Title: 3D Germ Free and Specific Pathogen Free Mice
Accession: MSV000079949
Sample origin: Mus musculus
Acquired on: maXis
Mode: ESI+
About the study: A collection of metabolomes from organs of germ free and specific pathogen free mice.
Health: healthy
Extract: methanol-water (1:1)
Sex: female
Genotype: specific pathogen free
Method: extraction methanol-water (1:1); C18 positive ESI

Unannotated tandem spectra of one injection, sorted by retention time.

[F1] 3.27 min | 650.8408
Peak m/z: 86.096, 130.073, 147.113, 157.132, 161.073, 185.129, 212.096, 221.793, 233.093, 246.183, 258.107, 258.141, 259.108, 263.097, 314.168, 342.180, 375.220, 385.204, 441.121, 442.228, 488.309, 503.254, 551.283, 558.778, 617.252, 628.334, 634.341, 649.330
Abundance: 27, 27, 26, 73, 32, 56, 19, 20, 20, 34, 46, 18, 21, 19, 100, 22, 33, 23, 19, 28, 26, 19, 22, 57, 22, 20, 19, 18

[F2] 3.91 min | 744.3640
Peak m/z: 143.117, 158.103, 185.130, 216.093, 219.157, 244.150, 247.111, 248.113, 260.087, 283.177, 331.128, 350.176, 394.178, 402.164, 403.164, 472.232, 515.248, 529.279, 530.287, 531.282, 555.299, 556.335, 588.264, 614.320, 627.790, 628.335, 729.331, 744.372
Abundance: 14, 11, 18, 17, 11, 11, 53, 12, 13, 31, 18, 11, 12, 21, 16, 15, 21, 100, 32, 13, 11, 11, 12, 19, 11, 14, 15, 13

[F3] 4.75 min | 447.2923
Peak m/z: 110.083, 112.993, 119.081, 142.072, 157.135, 159.089, 165.041, 169.098, 172.948, 183.097, 188.066, 201.018, 212.079, 237.154, 252.255, 255.089, 255.111, 285.073, 292.899, 302.222, 317.173, 319.123, 320.883, 358.130, 361.213, 395.296, 409.233, 447.289
Abundance: 11, 14, 12, 10, 11, 11, 12, 12, 14, 11, 11, 16, 12, 15, 13, 11, 14, 12, 12, 12, 12, 13, 11, 10, 11, 12, 12, 100

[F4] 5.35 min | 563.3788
Peak m/z: 86.100, 90.062, 124.117, 130.069, 130.107, 136.083, 158.093, 171.115, 175.113, 178.123, 189.164, 197.075, 200.072, 201.126, 227.175, 255.041, 272.166, 274.217, 326.990, 387.212, 391.719, 465.260, 465.304, 466.269, 489.842, 505.777, 541.313, 563.378
Abundance: 12, 9, 8, 8, 8, 8, 9, 8, 10, 9, 9, 10, 10, 10, 10, 13, 9, 8, 9, 9, 8, 15, 9, 10, 9, 8, 9, 100

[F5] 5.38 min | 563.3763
Peak m/z: 82.947, 86.094, 113.109, 120.082, 136.076, 155.086, 171.136, 175.125, 189.091, 215.091, 249.130, 266.978, 279.227, 327.159, 355.164, 356.184, 364.238, 399.000, 431.926, 433.080, 446.074, 451.325, 470.723, 482.339, 525.278, 526.755, 555.318, 563.377
Abundance: 8, 9, 8, 8, 16, 8, 9, 8, 9, 9, 8, 7, 9, 8, 8, 8, 8, 8, 10, 8, 9, 12, 10, 9, 8, 7, 8, 100

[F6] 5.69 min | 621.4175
Peak m/z: 86.094, 110.077, 130.995, 134.027, 135.116, 146.059, 188.964, 199.190, 201.162, 207.994, 224.066, 260.200, 262.875, 278.161, 299.268, 328.912, 333.118, 341.148, 342.986, 347.655, 391.279, 464.279, 475.985, 493.085, 503.289, 565.302, 598.428, 621.415
Abundance: 13, 10, 10, 10, 10, 11, 10, 16, 12, 12, 10, 11, 14, 11, 11, 10, 10, 10, 10, 13, 14, 10, 10, 12, 12, 10, 12, 100

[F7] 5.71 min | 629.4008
Peak m/z: 100.097, 152.105, 177.103, 189.120, 209.096, 213.162, 216.183, 225.162, 277.192, 284.134, 309.089, 317.091, 354.219, 385.246, 417.920, 433.211, 435.224, 449.253, 467.196, 503.039, 507.313, 519.290, 588.066, 590.286, 591.213, 600.335, 626.371, 629.399
Abundance: 14, 12, 13, 12, 10, 14, 13, 11, 12, 11, 13, 14, 14, 14, 11, 13, 14, 10, 10, 13, 10, 12, 10, 10, 15, 10, 10, 100

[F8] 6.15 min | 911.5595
Peak m/z: 120.084, 263.104, 290.160, 437.194, 437.249, 438.198, 438.861, 439.202, 467.274, 532.794, 572.961, 830.965, 832.989
Abundance: 4, 5, 5, 100, 6, 40, 5, 15, 6, 4, 4, 5, 4

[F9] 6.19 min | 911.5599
Peak m/z: 215.106, 291.231, 359.263, 437.193, 437.273, 438.197, 439.212, 565.179
Abundance: 5, 4, 11, 100, 7, 28, 4, 5

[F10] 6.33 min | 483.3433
Peak m/z: 91.051, 97.032, 106.048, 110.106, 112.038, 114.096, 130.046, 132.112, 143.012, 149.087, 155.011, 155.133, 184.067, 189.155, 207.143, 215.141, 222.984, 223.112, 241.033, 261.240, 299.256, 300.966, 302.060, 326.796, 330.977, 389.087, 481.297, 483.342
Abundance: 11, 11, 14, 12, 12, 11, 12, 10, 13, 11, 11, 12, 12, 11, 12, 10, 16, 12, 12, 11, 69, 11, 10, 11, 12, 11, 10, 100

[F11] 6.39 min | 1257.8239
Peak m/z: 357.273, 400.071, 473.239, 473.320, 474.241, 475.234, 476.240, 829.559, 864.472, 865.531, 866.536, 867.535, 868.544, 869.538, 1065.193, 1120.719
Abundance: 7, 5, 100, 4, 32, 36, 10, 6, 5, 30, 23, 27, 8, 5, 4, 4

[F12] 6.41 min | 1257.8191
Peak m/z: 186.079, 351.189, 415.291, 427.286, 434.287, 460.291, 471.282, 473.062, 473.131, 473.240, 473.330, 474.242, 475.240, 476.230, 518.307, 622.294, 731.419, 743.164, 827.543, 830.397, 830.534, 833.470, 865.534, 866.534, 867.528, 867.603, 871.524, 1222.562
Abundance: 14, 15, 10, 11, 10, 11, 12, 11, 11, 100, 14, 40, 31, 11, 13, 11, 13, 11, 12, 14, 11, 11, 43, 22, 18, 11, 11, 21

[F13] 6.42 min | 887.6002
Peak m/z: 179.114, 184.077, 201.119, 258.829, 286.986, 357.277, 376.288, 409.305, 414.271, 418.233, 432.818, 444.249, 460.219, 473.339, 473.373, 491.280, 492.727, 493.053, 493.241, 494.321, 495.222, 495.305, 496.307, 513.319, 544.262, 562.258, 649.881, 838.994
Abundance: 14, 12, 13, 14, 13, 15, 12, 11, 11, 12, 12, 12, 14, 13, 13, 15, 15, 17, 13, 30, 13, 100, 38, 13, 12, 14, 16, 12

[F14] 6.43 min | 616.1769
Peak m/z: 125.093, 129.100, 135.002, 140.075, 186.139, 205.083, 257.036, 283.023, 289.967, 290.933, 337.280, 343.196, 361.251, 406.411, 429.241, 488.196, 493.372, 496.158, 503.205, 514.676, 523.280, 556.164, 557.165, 558.176, 559.848, 613.322, 614.263, 616.177
Abundance: 6, 7, 8, 6, 6, 6, 6, 11, 11, 6, 7, 6, 6, 7, 6, 9, 6, 6, 6, 6, 7, 6, 30, 14, 6, 6, 7, 100

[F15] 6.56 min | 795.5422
Peak m/z: 104.104, 115.080, 117.093, 142.950, 170.090, 184.083, 200.148, 233.130, 301.960, 322.262, 340.216, 354.303, 359.146, 364.975, 371.202, 455.235, 457.222, 461.064, 471.412, 492.211, 562.268, 570.627, 637.134, 669.127, 738.782, 751.517, 793.363, 795.543
Abundance: 11, 16, 16, 13, 13, 12, 11, 12, 11, 11, 12, 12, 11, 10, 11, 15, 11, 11, 13, 11, 11, 13, 14, 14, 11, 11, 11, 100

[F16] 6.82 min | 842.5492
Peak m/z: 104.109, 105.113, 115.975, 214.121, 216.098, 238.014, 331.173, 339.285, 386.117, 394.134, 417.173, 459.249, 459.332, 485.307, 496.336, 516.187, 517.912, 518.149, 518.322, 518.406, 519.321, 520.319, 520.349, 526.344, 544.355, 610.375, 714.131, 802.419
Abundance: 15, 7, 4, 5, 4, 5, 6, 4, 5, 4, 5, 17, 4, 4, 9, 5, 5, 6, 100, 6, 28, 10, 4, 6, 5, 4, 6, 5

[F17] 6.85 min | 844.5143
Peak m/z: 104.108, 104.132, 130.091, 131.077, 170.185, 175.127, 185.079, 212.049, 212.269, 233.166, 234.833, 250.031, 254.971, 302.142, 341.280, 367.264, 405.193, 424.107, 459.245, 496.342, 497.333, 518.322, 518.384, 519.319, 519.370, 533.202, 601.046, 768.212
Abundance: 16, 12, 11, 10, 9, 8, 8, 9, 12, 9, 8, 8, 9, 9, 9, 10, 9, 8, 30, 9, 12, 100, 12, 27, 11, 8, 8, 8

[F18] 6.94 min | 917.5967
Peak m/z: 104.106, 164.098, 202.257, 216.064, 266.282, 286.945, 323.194, 331.184, 339.288, 340.289, 340.950, 420.295, 421.211, 422.317, 438.296, 438.346, 439.306, 460.274, 462.296, 479.966, 480.308, 481.312, 482.260, 482.363, 483.274, 485.284, 523.375, 721.353
Abundance: 18, 14, 14, 23, 18, 15, 14, 15, 30, 27, 14, 19, 21, 17, 100, 29, 56, 23, 37, 14, 89, 37, 45, 48, 21, 21, 14, 16

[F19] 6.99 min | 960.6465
Peak m/z: 86.098, 104.106, 120.966, 248.108, 308.310, 340.291, 424.153, 478.195, 480.344, 480.449, 481.340, 483.360, 490.748, 496.347, 500.839, 502.326, 522.356, 522.557, 523.202, 523.349, 524.266, 524.348, 536.577, 569.175, 661.241, 733.393, 869.466, 901.066
Abundance: 15, 13, 13, 11, 12, 12, 12, 11, 40, 13, 13, 11, 13, 17, 11, 24, 100, 12, 12, 19, 15, 16, 12, 11, 12, 16, 16, 13

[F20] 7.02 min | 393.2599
Peak m/z: 79.056, 90.943, 91.057, 95.084, 98.986, 105.068, 107.083, 114.092, 120.922, 131.050, 140.068, 149.023, 151.048, 158.088, 165.064, 192.037, 218.995, 226.932, 231.083, 234.833, 242.148, 245.037, 259.103, 330.244, 333.144, 335.188, 391.259, 393.262
Abundance: 15, 16, 20, 15, 20, 14, 14, 16, 15, 16, 16, 46, 16, 18, 17, 16, 19, 15, 17, 15, 15, 20, 17, 15, 16, 18, 19, 100

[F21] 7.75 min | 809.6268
Peak m/z: 351.251, 352.253, 481.366, 482.370, 483.371
Abundance: 100, 16, 35, 8, 4

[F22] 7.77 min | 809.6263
Peak m/z: 165.113, 184.071, 351.251, 352.253, 353.253, 481.365, 482.369
Abundance: 4, 10, 100, 32, 4, 26, 8

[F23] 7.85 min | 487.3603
Peak m/z: 85.928, 112.029, 121.031, 131.000, 149.009, 160.028, 165.095, 168.037, 179.103, 193.080, 212.794, 216.083, 218.198, 229.984, 230.132, 246.195, 249.192, 293.178, 304.271, 311.242, 338.133, 348.256, 348.745, 351.122, 351.251, 416.240, 419.188, 487.360
Abundance: 10, 17, 12, 12, 12, 11, 12, 10, 12, 15, 14, 11, 10, 14, 14, 10, 13, 11, 10, 12, 12, 12, 12, 10, 25, 12, 16, 100

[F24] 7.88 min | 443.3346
Peak m/z: 76.049, 123.081, 133.104, 139.107, 181.235, 189.166, 191.176, 195.179, 203.183, 204.989, 207.169, 217.198, 218.199, 227.174, 229.197, 247.198, 287.232, 311.197, 312.197, 318.204, 331.394, 359.263, 400.236, 406.351, 412.376, 425.349, 441.359, 443.333
Abundance: 14, 11, 12, 11, 15, 12, 14, 10, 11, 11, 12, 13, 21, 12, 13, 14, 10, 17, 12, 14, 13, 13, 12, 10, 11, 12, 11, 100

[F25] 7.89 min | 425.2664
Peak m/z: 107.088, 112.999, 131.005, 133.106, 147.113, 148.125, 149.136, 153.089, 169.026, 174.100, 174.153, 175.153, 178.976, 181.096, 191.041, 193.063, 203.103, 237.117, 249.258, 259.025, 259.242, 262.092, 275.014, 324.328, 325.336, 337.906, 340.825, 425.270
Abundance: 35, 15, 14, 13, 26, 14, 13, 9, 12, 11, 12, 15, 9, 11, 9, 11, 9, 9, 9, 10, 10, 9, 10, 13, 13, 7, 12, 100

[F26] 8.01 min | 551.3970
Peak m/z: 79.057, 95.085, 112.027, 114.024, 119.006, 149.012, 151.154, 175.156, 197.118, 199.120, 206.123, 208.108, 242.284, 243.142, 244.153, 245.142, 263.238, 288.199, 320.192, 337.203, 337.276, 338.211, 374.257, 374.324, 374.761, 374.823, 375.259, 393.228
Abundance: 8, 8, 14, 8, 8, 13, 7, 7, 14, 8, 22, 7, 8, 74, 14, 7, 8, 7, 7, 19, 11, 11, 100, 7, 68, 9, 30, 9

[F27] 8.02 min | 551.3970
Peak m/z: 95.084, 112.027, 117.091, 118.084, 121.032, 131.001, 133.108, 149.129, 160.084, 162.074, 163.093, 189.161, 197.118, 206.127, 243.143, 245.143, 263.237, 319.197, 337.207, 337.267, 339.216, 374.260, 374.761, 375.259, 375.768, 376.769, 377.265, 421.345
Abundance: 7, 18, 8, 7, 6, 10, 6, 6, 5, 6, 6, 6, 14, 6, 26, 6, 11, 7, 17, 6, 7, 100, 50, 25, 6, 6, 6, 6

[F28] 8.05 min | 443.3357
Peak m/z: 90.060, 93.071, 107.086, 109.030, 140.110, 159.122, 163.144, 172.045, 176.144, 185.128, 199.002, 219.172, 230.198, 234.020, 287.185, 293.216, 314.280, 325.195, 391.322, 399.230, 408.273, 408.992, 426.342, 440.825, 443.330
Abundance: 18, 11, 14, 13, 13, 13, 13, 10, 11, 9, 11, 14, 8, 8, 11, 11, 5, 8, 13, 6, 8, 9, 8, 10, 100

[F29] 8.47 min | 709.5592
Peak m/z: 353.267, 354.270, 355.271, 377.267, 378.333, 379.282, 379.341, 380.283
Abundance: 100, 23, 8, 6, 6, 90, 9, 23

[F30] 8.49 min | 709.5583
Peak m/z: 353.267, 354.270, 379.282, 380.286
Abundance: 100, 18, 75, 21

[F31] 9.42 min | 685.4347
Peak m/z: 81.070, 87.048, 117.076, 117.096, 140.070, 162.905, 163.973, 168.138, 177.010, 184.069, 210.060, 264.993, 284.811, 287.815, 302.098, 306.940, 328.350, 346.788, 353.252, 377.264, 381.281, 387.165, 401.202, 506.662, 554.049, 614.908, 651.251, 685.436
Abundance: 11, 14, 14, 10, 13, 11, 10, 9, 12, 15, 15, 10, 11, 10, 11, 12, 11, 12, 10, 12, 10, 9, 10, 10, 11, 10, 12, 100

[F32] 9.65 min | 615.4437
Peak m/z: 80.946, 87.041, 88.086, 101.092, 113.001, 129.094, 139.110, 142.958, 153.040, 160.039, 162.085, 162.908, 251.199, 251.237, 252.113, 261.028, 284.813, 334.172, 348.250, 351.267, 355.138, 357.306, 427.166, 449.915, 495.281, 536.035, 604.537, 615.445
Abundance: 10, 13, 10, 10, 12, 10, 10, 11, 11, 9, 11, 17, 12, 10, 10, 9, 11, 10, 11, 10, 12, 11, 9, 10, 10, 10, 11, 100

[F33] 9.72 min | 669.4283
Peak m/z: 78.019, 87.045, 115.075, 145.083, 175.138, 187.099, 192.141, 200.120, 229.135, 233.196, 240.878, 261.168, 287.187, 287.683, 315.168, 319.207, 371.235, 409.265, 420.223, 457.274, 506.688, 547.159, 554.332, 610.411, 627.336, 667.388, 667.444, 669.428
Abundance: 13, 22, 11, 15, 12, 10, 13, 34, 11, 10, 10, 15, 12, 11, 10, 11, 10, 10, 11, 17, 15, 10, 10, 10, 11, 11, 14, 100

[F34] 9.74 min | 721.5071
Peak m/z: 131.057, 134.020, 157.100, 184.073, 200.114, 230.838, 245.223, 258.159, 269.135, 314.255, 349.039, 427.361, 487.324, 493.955, 495.262, 496.275, 503.323, 509.925, 538.532, 551.336, 552.338, 553.341, 559.331, 607.391, 663.456, 663.527, 665.517, 685.437
Abundance: 10, 11, 10, 34, 12, 9, 10, 9, 9, 9, 10, 10, 10, 13, 25, 16, 13, 10, 10, 27, 14, 14, 13, 15, 20, 18, 9, 100

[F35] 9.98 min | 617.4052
Peak m/z: 87.041, 90.978, 99.079, 115.073, 158.123, 176.978, 177.013, 185.112, 190.925, 205.057, 206.128, 213.122, 235.155, 284.814, 286.820, 342.768, 371.799, 407.280, 415.801, 421.907, 428.997, 446.726, 472.292, 482.390, 513.791, 577.145, 615.575, 617.403
Abundance: 12, 13, 14, 16, 15, 12, 13, 12, 15, 15, 16, 17, 16, 31, 13, 12, 14, 15, 13, 14, 15, 14, 13, 14, 13, 12, 61, 100

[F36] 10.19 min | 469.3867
Peak m/z: 100.045, 132.998, 152.157, 164.111, 170.796, 171.056, 176.063, 184.887, 184.977, 186.883, 209.070, 219.181, 298.949, 299.148, 325.117, 329.237, 352.972, 359.146, 395.759, 410.228, 420.404, 426.417, 430.502, 432.402, 432.737, 467.249, 467.292, 469.387
Abundance: 6, 8, 9, 7, 5, 5, 6, 7, 9, 5, 10, 6, 10, 7, 9, 9, 5, 9, 7, 7, 5, 8, 6, 7, 7, 7, 5, 100

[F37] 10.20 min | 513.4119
Peak m/z: 89.065, 120.008, 133.968, 180.092, 184.064, 190.899, 201.867, 204.983, 207.129, 221.228, 242.851, 256.803, 291.805, 336.819, 354.813, 363.799, 372.318, 381.789, 385.345, 415.811, 426.807, 460.357, 464.520, 470.352, 471.793, 471.866, 510.289, 513.415
Abundance: 18, 12, 10, 12, 12, 12, 10, 9, 9, 10, 12, 10, 11, 14, 15, 9, 9, 10, 11, 14, 12, 10, 10, 10, 11, 9, 10, 100

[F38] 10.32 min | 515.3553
Peak m/z: 158.962, 163.996, 180.906, 190.898, 228.879, 233.006, 256.965, 283.272, 284.261, 289.165, 299.058, 308.852, 318.079, 343.863, 349.240, 376.981, 379.169, 381.805, 408.779, 470.321, 470.351, 473.309, 490.299, 494.321, 512.572, 513.414, 513.517, 515.355
Abundance: 10, 11, 13, 8, 7, 11, 10, 13, 8, 10, 10, 10, 8, 13, 11, 11, 8, 9, 10, 7, 12, 9, 10, 10, 9, 20, 8, 100

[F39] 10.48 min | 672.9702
Peak m/z: 80.950, 99.081, 115.088, 117.090, 157.100, 157.122, 158.126, 177.122, 186.120, 201.075, 203.141, 206.146, 215.176, 216.166, 217.020, 225.888, 233.179, 246.190, 274.168, 280.184, 339.099, 366.279, 385.173, 489.029, 540.162, 630.859, 649.406, 671.433
Abundance: 49, 65, 46, 41, 52, 100, 48, 50, 47, 44, 53, 47, 43, 49, 42, 44, 44, 63, 43, 41, 45, 44, 48, 54, 43, 47, 47, 45

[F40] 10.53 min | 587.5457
Peak m/z: 80.957, 116.067, 142.938, 154.080, 172.118, 176.067, 181.077, 184.890, 216.921, 233.169, 239.151, 245.136, 247.882, 269.242, 273.980, 332.386, 339.007, 352.808, 377.293, 384.782, 410.323, 418.225, 419.059, 445.238, 495.466, 532.326, 584.178, 587.546
Abundance: 12, 10, 14, 12, 10, 15, 13, 12, 10, 11, 9, 9, 13, 11, 9, 13, 9, 10, 10, 10, 14, 13, 11, 9, 13, 9, 11, 100

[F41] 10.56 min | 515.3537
Peak m/z: 107.968, 133.988, 135.963, 162.992, 181.951, 182.890, 185.981, 242.132, 250.883, 256.270, 293.719, 326.810, 333.013, 337.800, 341.805, 347.033, 349.269, 361.224, 381.788, 389.307, 411.266, 416.962, 453.790, 457.328, 469.311, 513.318, 513.418, 515.353
Abundance: 12, 11, 10, 11, 12, 9, 9, 14, 13, 11, 9, 9, 13, 10, 10, 11, 14, 9, 9, 9, 12, 13, 11, 9, 18, 10, 10, 100

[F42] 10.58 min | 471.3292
Peak m/z: 129.051, 133.104, 135.005, 148.034, 184.885, 200.863, 201.046, 203.954, 207.911, 212.180, 228.870, 242.848, 264.981, 296.773, 333.010, 339.344, 367.185, 403.128, 409.125, 412.372, 415.178, 422.501, 428.274, 443.324, 467.300, 468.453, 469.393, 471.326
Abundance: 13, 13, 8, 11, 10, 10, 10, 9, 9, 8, 13, 12, 10, 14, 6, 15, 11, 11, 9, 11, 9, 9, 9, 10, 10, 7, 26, 100

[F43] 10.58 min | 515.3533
Peak m/z: 65.001, 104.972, 135.000, 176.073, 184.893, 190.876, 195.063, 210.121, 220.100, 226.896, 243.034, 264.101, 283.267, 291.113, 294.797, 309.097, 342.122, 347.181, 354.823, 357.235, 389.225, 426.790, 461.351, 469.302, 512.361, 513.409, 513.482, 515.355
Abundance: 14, 13, 9, 10, 12, 13, 9, 11, 13, 11, 11, 13, 10, 9, 15, 11, 11, 11, 13, 12, 9, 20, 9, 13, 11, 23, 9, 100

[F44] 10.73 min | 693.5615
Peak m/z: 87.052, 162.046, 174.948, 175.127, 176.067, 190.903, 190.969, 207.163, 233.175, 262.961, 276.258, 282.975, 302.004, 326.964, 342.776, 352.803, 377.274, 470.329, 522.384, 603.334, 649.410, 684.963, 690.479, 690.531, 690.672, 691.463, 691.565, 693.558
Abundance: 16, 10, 13, 14, 12, 34, 10, 12, 12, 12, 13, 12, 10, 14, 12, 13, 11, 9, 9, 11, 10, 12, 15, 9, 9, 23, 11, 100

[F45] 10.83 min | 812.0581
Peak m/z: 87.045, 180.124, 200.121, 203.129, 206.138, 216.929, 229.145, 231.153, 233.183, 258.160, 261.169, 287.181, 287.691, 308.189, 316.197, 368.939, 477.014, 532.740, 573.352, 619.838, 674.672, 676.930, 694.587, 735.970, 785.500, 793.003, 810.052, 812.065
Abundance: 82, 32, 87, 57, 31, 41, 50, 35, 36, 100, 36, 42, 34, 42, 48, 35, 39, 34, 35, 43, 34, 32, 35, 39, 47, 48, 45, 32

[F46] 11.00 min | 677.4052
Peak m/z: 87.044, 131.034, 175.129, 175.962, 198.993, 216.921, 225.881, 264.847, 285.819, 313.176, 348.990, 371.784, 387.222, 399.253, 400.103, 472.331, 495.293, 501.305, 551.324, 559.888, 568.922, 630.576, 632.420, 669.721, 675.222, 675.456, 675.488, 677.405
Abundance: 24, 11, 12, 11, 12, 20, 11, 11, 12, 20, 11, 11, 12, 13, 11, 12, 11, 13, 18, 16, 11, 13, 11, 13, 11, 23, 14, 100

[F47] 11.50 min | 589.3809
Peak m/z: 89.059, 133.984, 200.119, 216.925, 218.920, 226.952, 239.979, 278.198, 283.053, 294.937, 310.310, 388.226, 389.307, 392.873, 395.909, 408.807, 421.219, 423.261, 451.992, 453.015, 481.348, 519.313, 519.862, 522.998, 564.566, 587.200, 587.550, 589.376
Abundance: 14, 10, 15, 51, 17, 27, 14, 12, 12, 11, 11, 13, 12, 13, 10, 11, 15, 11, 13, 11, 13, 11, 11, 11, 16, 12, 100, 33

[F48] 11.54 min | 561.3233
Peak m/z: 106.964, 123.942, 134.997, 152.902, 176.059, 176.083, 184.069, 184.891, 203.780, 206.902, 262.987, 268.991, 274.131, 280.173, 318.944, 330.854, 371.163, 374.984, 436.103, 457.259, 515.323, 516.028, 537.364, 556.371, 559.378, 559.515, 559.591, 561.324
Abundance: 12, 16, 15, 13, 12, 14, 11, 13, 12, 12, 11, 11, 11, 13, 11, 11, 11, 11, 11, 11, 25, 11, 11, 13, 60, 100, 13, 37

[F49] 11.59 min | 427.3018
Peak m/z: 138.891, 176.067, 177.015, 190.971, 218.914, 222.974, 226.942, 233.105, 242.849, 247.168, 252.885, 254.979, 261.952, 282.032, 284.823, 289.137, 289.949, 292.928, 293.302, 324.273, 358.951, 389.183, 391.359, 408.990, 424.474, 425.209, 425.354, 427.301
Abundance: 17, 13, 14, 10, 12, 10, 14, 9, 10, 14, 10, 9, 12, 9, 11, 9, 10, 13, 11, 10, 10, 10, 13, 11, 10, 14, 17, 100

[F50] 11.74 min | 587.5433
Peak m/z: 120.985, 132.988, 134.019, 151.007, 157.121, 158.961, 196.861, 205.776, 226.955, 256.909, 257.952, 270.972, 290.941, 291.225, 308.060, 312.131, 316.859, 321.155, 329.162, 331.145, 340.811, 511.506, 546.984, 565.370, 585.451, 585.492, 585.573, 587.542
Abundance: 12, 20, 15, 11, 11, 14, 9, 10, 22, 14, 11, 10, 12, 12, 11, 11, 10, 14, 10, 10, 12, 11, 14, 12, 10, 13, 11, 100

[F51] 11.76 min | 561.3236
Peak m/z: 90.977, 115.073, 141.079, 158.963, 181.007, 205.008, 205.062, 226.948, 241.044, 241.162, 264.928, 268.828, 282.330, 288.134, 289.249, 341.158, 374.972, 376.285, 436.485, 439.109, 444.269, 491.249, 515.321, 516.326, 522.392, 559.379, 559.522, 561.320
Abundance: 14, 13, 15, 20, 15, 14, 14, 14, 15, 14, 16, 13, 14, 13, 19, 13, 16, 14, 15, 13, 13, 19, 18, 14, 14, 87, 66, 100
